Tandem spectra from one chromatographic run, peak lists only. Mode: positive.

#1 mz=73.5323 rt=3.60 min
m/e, RelativeIntensity %
54.608, 4
56.050, 100
56.831, 5
57.034, 38
60.791, 4
71.029, 5

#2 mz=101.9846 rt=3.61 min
m/e, RelativeIntensity %
56.965, 100
70.013, 15
79.018, 51
88.024, 25

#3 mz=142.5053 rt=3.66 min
m/e, RelativeIntensity %
56.943, 5
60.958, 11
60.987, 7
78.998, 10
97.008, 34
102.013, 8
113.964, 8
120.024, 100

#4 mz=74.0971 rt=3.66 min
m/e, RelativeIntensity %
56.050, 35
57.034, 12
57.071, 3
74.097, 100

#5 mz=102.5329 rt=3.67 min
m/e, RelativeIntensity %
56.965, 100
70.013, 11
79.018, 44
88.023, 19

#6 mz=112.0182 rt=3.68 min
m/e, RelativeIntensity %
56.965, 49
59.967, 5
61.040, 23
67.055, 4
68.008, 32
70.942, 6
77.013, 100
84.081, 5
86.019, 29
88.004, 5
89.002, 87
91.918, 4
98.008, 50

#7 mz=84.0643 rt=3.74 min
m/e, RelativeIntensity %
56.050, 100

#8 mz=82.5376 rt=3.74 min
m/e, RelativeIntensity %
55.055, 46
56.965, 100
58.962, 14
71.030, 94
80.035, 13

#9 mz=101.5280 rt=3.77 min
m/e, RelativeIntensity %
56.965, 100
70.013, 19
79.018, 55
88.023, 17

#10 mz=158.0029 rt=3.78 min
m/e, RelativeIntensity %
78.998, 23
97.008, 67
106.992, 60
120.024, 6
125.003, 100
130.008, 8
148.018, 10

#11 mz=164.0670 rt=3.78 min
m/e, RelativeIntensity %
82.014, 20
100.025, 100
117.966, 5
118.035, 20
118.065, 6
123.040, 16
140.029, 8
140.982, 11
141.025, 44

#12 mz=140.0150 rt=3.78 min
m/e, RelativeIntensity %
56.966, 22
74.097, 100
80.946, 5
114.089, 10
116.966, 15
116.973, 4

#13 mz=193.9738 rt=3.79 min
m/e, RelativeIntensity %
58.066, 26
107.049, 20
135.044, 100

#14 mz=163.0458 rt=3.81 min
m/e, RelativeIntensity %
80.946, 19
84.960, 8
98.956, 5
116.966, 33
122.019, 8
138.034, 7
139.982, 56
140.030, 100
163.046, 52

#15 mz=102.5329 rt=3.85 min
m/e, RelativeIntensity %
56.966, 100
70.013, 10
79.018, 42
88.024, 23

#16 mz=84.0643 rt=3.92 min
m/e, RelativeIntensity %
56.050, 100

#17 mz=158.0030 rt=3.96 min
m/e, RelativeIntensity %
56.966, 5
78.998, 24
97.008, 66
106.992, 59
120.024, 7
125.003, 100
130.008, 10
148.018, 11

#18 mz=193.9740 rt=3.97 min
m/e, RelativeIntensity %
58.066, 25
107.049, 18
135.044, 100

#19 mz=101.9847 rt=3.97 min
m/e, RelativeIntensity %
56.965, 100
70.013, 15
79.018, 52
88.024, 19

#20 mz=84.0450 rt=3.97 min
m/e, RelativeIntensity %
56.050, 21
84.045, 100

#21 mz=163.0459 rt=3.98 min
m/e, RelativeIntensity %
80.946, 14
84.960, 6
98.956, 4
116.966, 23
122.019, 6
138.034, 6
139.982, 39
140.030, 100
163.046, 45

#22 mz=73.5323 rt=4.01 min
m/e, RelativeIntensity %
50.771, 6
56.050, 100
57.034, 49
70.571, 27
71.030, 6

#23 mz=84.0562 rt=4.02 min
m/e, RelativeIntensity %
56.050, 100
84.056, 93

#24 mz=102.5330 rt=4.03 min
m/e, RelativeIntensity %
56.966, 100
70.013, 12
79.018, 46
88.024, 25

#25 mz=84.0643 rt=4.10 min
m/e, RelativeIntensity %
56.050, 100

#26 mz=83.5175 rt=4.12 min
m/e, RelativeIntensity %
55.055, 24
56.050, 100
60.922, 22

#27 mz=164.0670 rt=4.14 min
m/e, RelativeIntensity %
56.965, 6
82.014, 21
100.025, 100
117.966, 7
118.035, 25
123.040, 18
140.029, 6
140.982, 10
141.025, 36
164.070, 6

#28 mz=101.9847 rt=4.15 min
m/e, RelativeIntensity %
56.966, 100
70.013, 12
79.018, 53
88.024, 24

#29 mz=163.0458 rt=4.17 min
m/e, RelativeIntensity %
80.946, 15
84.960, 6
116.966, 24
117.070, 7
122.019, 10
138.034, 8
139.982, 41
140.030, 100
145.065, 6
163.046, 52

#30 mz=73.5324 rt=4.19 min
m/e, RelativeIntensity %
56.050, 100
57.034, 39
59.354, 7

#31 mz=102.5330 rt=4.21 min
m/e, RelativeIntensity %
56.966, 100
70.013, 16
79.018, 43
88.024, 18

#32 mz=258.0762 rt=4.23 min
m/e, RelativeIntensity %
54.035, 42
56.966, 13
82.066, 5
84.960, 7
97.992, 6
103.007, 9
170.012, 7
188.023, 14
202.039, 5
234.951, 100
252.962, 6

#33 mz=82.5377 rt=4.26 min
m/e, RelativeIntensity %
54.035, 81
55.055, 50
56.966, 100
67.043, 41
71.030, 68

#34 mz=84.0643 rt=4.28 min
m/e, RelativeIntensity %
56.050, 100

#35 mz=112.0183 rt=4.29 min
m/e, RelativeIntensity %
56.965, 41
61.040, 21
68.008, 45
70.942, 7
74.976, 5
77.013, 100
85.078, 4
86.018, 23
88.004, 5
89.002, 67
95.024, 5
98.008, 47

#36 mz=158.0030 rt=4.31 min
m/e, RelativeIntensity %
56.966, 5
78.997, 24
97.008, 69
106.992, 60
120.024, 8
125.003, 100
130.008, 11
148.018, 12

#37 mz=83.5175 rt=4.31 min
m/e, RelativeIntensity %
56.050, 100
68.315, 15
77.969, 15

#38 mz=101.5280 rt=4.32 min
m/e, RelativeIntensity %
56.965, 100
70.013, 19
79.018, 53
88.024, 15

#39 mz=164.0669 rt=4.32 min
m/e, RelativeIntensity %
82.014, 17
100.025, 100
118.035, 24
123.041, 14
140.030, 7
140.982, 9
141.024, 35
141.034, 5

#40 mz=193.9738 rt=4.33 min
m/e, RelativeIntensity %
58.066, 27
107.049, 17
135.044, 100

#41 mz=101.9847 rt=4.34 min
m/e, RelativeIntensity %
56.965, 100
70.013, 17
79.018, 53
88.024, 26

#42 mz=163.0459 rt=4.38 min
m/e, RelativeIntensity %
80.945, 14
84.960, 5
105.034, 7
116.966, 20
122.019, 7
138.034, 8
139.982, 36
140.030, 100
163.046, 55

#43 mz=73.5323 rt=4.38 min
m/e, RelativeIntensity %
55.055, 5
56.050, 100
56.292, 5
57.034, 28

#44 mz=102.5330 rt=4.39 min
m/e, RelativeIntensity %
56.965, 100
70.013, 13
79.018, 38
88.023, 18

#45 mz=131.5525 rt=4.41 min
m/e, RelativeIntensity %
78.998, 5
80.993, 5
86.097, 51
97.008, 13
99.004, 56
122.019, 100

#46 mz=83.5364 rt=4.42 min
m/e, RelativeIntensity %
56.050, 100
58.973, 12
80.480, 12

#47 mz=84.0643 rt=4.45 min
m/e, RelativeIntensity %
56.050, 100

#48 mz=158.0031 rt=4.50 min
m/e, RelativeIntensity %
56.966, 6
78.998, 27
97.008, 72
106.992, 59
112.112, 5
120.024, 6
125.003, 100
130.008, 15
148.018, 13

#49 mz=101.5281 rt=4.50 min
m/e, RelativeIntensity %
56.965, 100
70.013, 17
79.018, 51
88.024, 16

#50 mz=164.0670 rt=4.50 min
m/e, RelativeIntensity %
82.014, 18
100.025, 100
118.035, 23
123.040, 18
140.029, 8
140.982, 8
141.025, 30
141.051, 6

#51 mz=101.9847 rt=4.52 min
m/e, RelativeIntensity %
56.965, 100
70.013, 15
79.018, 53
88.024, 21

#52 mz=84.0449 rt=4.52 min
m/e, RelativeIntensity %
56.050, 25
84.045, 100

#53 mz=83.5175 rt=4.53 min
m/e, RelativeIntensity %
56.050, 100
64.901, 20
70.947, 88

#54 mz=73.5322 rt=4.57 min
m/e, RelativeIntensity %
54.863, 6
56.050, 100
57.034, 38
58.615, 6
68.743, 6
71.577, 6
71.580, 8

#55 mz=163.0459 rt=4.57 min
m/e, RelativeIntensity %
80.946, 9
84.960, 5
105.034, 8
116.966, 16
122.019, 6
138.034, 7
139.982, 28
140.030, 100
163.046, 52

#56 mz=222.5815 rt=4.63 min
m/e, RelativeIntensity %
54.035, 11
56.965, 30
84.996, 6
97.992, 4
103.007, 17
121.017, 8
125.986, 5
158.970, 6
163.018, 7
170.012, 7
171.991, 5
176.980, 100
181.986, 9
182.011, 4
184.028, 10
188.023, 19
194.991, 14
199.996, 82
202.039, 23

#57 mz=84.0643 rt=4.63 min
m/e, RelativeIntensity %
56.050, 100

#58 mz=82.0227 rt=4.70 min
m/e, RelativeIntensity %
56.966, 100
67.510, 22
71.126, 4
76.516, 5

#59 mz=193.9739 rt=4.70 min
m/e, RelativeIntensity %
58.066, 24
107.049, 16
135.044, 100

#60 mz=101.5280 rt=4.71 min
m/e, RelativeIntensity %
56.965, 100
70.013, 18
79.018, 54
88.024, 18

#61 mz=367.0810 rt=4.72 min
m/e, RelativeIntensity %
56.965, 23
84.960, 100
102.970, 14
103.007, 12
121.017, 6
125.986, 5
140.002, 6
158.012, 5
184.028, 5
188.023, 6
191.013, 24
202.039, 13
209.023, 17
210.007, 10
228.018, 15
235.039, 8
253.050, 6
263.034, 9
281.045, 4
367.080, 48

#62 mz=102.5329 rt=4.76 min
m/e, RelativeIntensity %
56.965, 100
70.013, 9
79.018, 43
88.024, 24

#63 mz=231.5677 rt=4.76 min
m/e, RelativeIntensity %
54.034, 12
56.965, 27
72.938, 5
84.960, 100
97.992, 21
98.987, 4
102.970, 6
103.007, 4
113.964, 12
116.002, 30
116.998, 5
125.986, 6
134.012, 14
143.997, 12
161.958, 13
166.950, 15
175.955, 43
184.961, 25
188.024, 6
201.019, 6
211.038, 6
229.049, 11

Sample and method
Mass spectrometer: Q Exactive Plus
Study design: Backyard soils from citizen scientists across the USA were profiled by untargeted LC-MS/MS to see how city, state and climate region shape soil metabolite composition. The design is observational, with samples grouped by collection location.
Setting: city: Blue Springs
Extract: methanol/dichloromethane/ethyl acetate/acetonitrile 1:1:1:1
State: MO
Material: backyard soil
Method: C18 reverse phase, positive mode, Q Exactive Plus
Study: Universtiy of Oklahoma USA soils 2019
